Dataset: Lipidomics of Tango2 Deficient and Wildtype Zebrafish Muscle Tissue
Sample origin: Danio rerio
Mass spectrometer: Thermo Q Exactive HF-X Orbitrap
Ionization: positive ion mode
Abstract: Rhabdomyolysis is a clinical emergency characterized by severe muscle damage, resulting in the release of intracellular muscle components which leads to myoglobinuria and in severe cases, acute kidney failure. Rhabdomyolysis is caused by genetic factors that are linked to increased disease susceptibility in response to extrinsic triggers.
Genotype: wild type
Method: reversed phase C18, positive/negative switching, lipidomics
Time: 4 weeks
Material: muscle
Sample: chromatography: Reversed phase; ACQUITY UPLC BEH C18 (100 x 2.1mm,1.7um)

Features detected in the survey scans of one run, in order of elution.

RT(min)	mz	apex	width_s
10.31	553.5305	4.9e6	7
10.31	983.2755	2.7e6	12
10.33	1508.0675	3.0e7	6
10.33	1550.1158	2.7e7	6
10.33	1512.0972	2.5e7	7
10.33	818.5694	1.7e7	7
10.33	677.5507	8.4e6	7
10.33	1482.0575	7.7e6	10
10.33	1624.1895	5.0e6	12
10.33	506.4938	3.8e6	14
10.35	776.5556	5.3e7	12
10.35	962.6647	4.3e7	6
10.35	692.5594	4.1e7	6
10.35	1538.1105	2.7e7	6
10.35	635.5400	1.8e7	6
10.35	788.5205	1.7e7	6
10.35	716.5594	1.2e7	11
10.35	1590.1824	1.1e7	11
10.35	641.5148	1.0e7	6
10.35	341.3050	1.0e7	6
10.35	589.4826	9.1e6	6
10.35	728.5596	6.8e6	7
10.35	1464.1481	6.6e6	5
10.35	658.5419	6.2e6	5
10.35	606.5099	6.1e6	10
10.35	623.3861	5.1e6	5
10.35	800.5613	5.0e6	5
10.35	712.5294	3.6e6	7
10.35	696.5667	3.0e6	6
10.38	1532.0694	5.5e7	5
10.38	820.6223	4.4e7	7
10.38	609.5246	4.2e7	7
10.38	1540.1774	2.1e7	7
10.38	904.6431	2.0e7	6
10.38	615.4990	1.9e7	9
10.38	1516.0704	1.8e7	6
10.38	756.5908	1.6e7	7
10.38	1514.1595	1.5e7	5
10.38	752.5505	1.4e7	6
10.38	1565.1562	8.8e6	14
10.38	339.2893	8.1e6	9
10.38	1521.0695	7.5e6	6
10.38	1503.1565	4.1e6	7
10.38	571.4720	3.8e6	5
10.38	328.2636	3.5e6	5
10.38	1574.4322	3.5e6	18
10.38	1723.4682	2.8e6	15
10.40	719.5769	3.5e7	14
10.40	1552.1702	2.8e7	11
10.40	1579.1872	1.9e7	14
10.40	1566.1687	1.7e7	11
10.40	632.5253	1.4e7	7
10.40	1559.0876	1.4e7	5
10.40	1612.1964	1.1e7	7
10.40	826.6324	9.8e6	6
10.40	882.5991	5.7e6	6
10.40	1203.3379	5.3e6	56
10.40	790.5749	4.8e6	5
10.40	1351.3761	3.6e6	30
10.42	1618.1807	5.6e7	9
10.42	1602.1834	5.2e7	6
10.42	1640.1998	4.0e7	6
10.42	1628.1992	3.5e7	5
10.42	1600.1301	3.5e7	5
10.42	742.5746	2.5e7	9
10.42	1626.1493	1.8e7	6
10.42	1631.2104	1.1e7	7
10.42	1591.1780	8.7e6	12
10.42	1666.2144	6.3e6	9
10.42	1589.1357	4.4e6	9
10.42	1058.2951	3.9e6	30
10.42	1501.4135	3.6e6	23
10.44	1632.1982	4.8e7	7
10.44	1592.1661	4.6e7	7
10.44	1656.1983	3.2e7	6
10.44	1616.1756	8.7e6	11
10.44	1652.2029	7.9e6	6
10.44	930.6586	4.7e6	5
10.44	524.3711	3.2e6	5
10.46	1576.1348	2.6e7	10
10.46	872.5586	1.6e7	9
10.46	1584.1668	1.4e7	9
10.46	1585.1376	9.2e6	7
10.46	603.4985	5.7e6	12
10.46	540.5353	5.4e6	6
10.46	585.4872	5.3e6	11
10.46	797.5098	4.8e6	5
10.46	325.2738	3.4e6	6
10.46	1614.1617	3.1e6	5
10.48	1598.1276	7.7e6	5
10.48	522.5246	6.5e6	6
10.48	620.5256	4.5e6	11
10.50	1595.1828	4.4e7	10
10.50	621.5251	2.5e7	6
10.50	886.6342	2.3e7	6
10.50	1453.0949	2.1e7	5
10.50	1484.0668	1.6e7	5
10.50	385.2738	1.2e7	9
10.50	1467.0576	1.1e7	5
10.50	710.5613	1.1e7	5
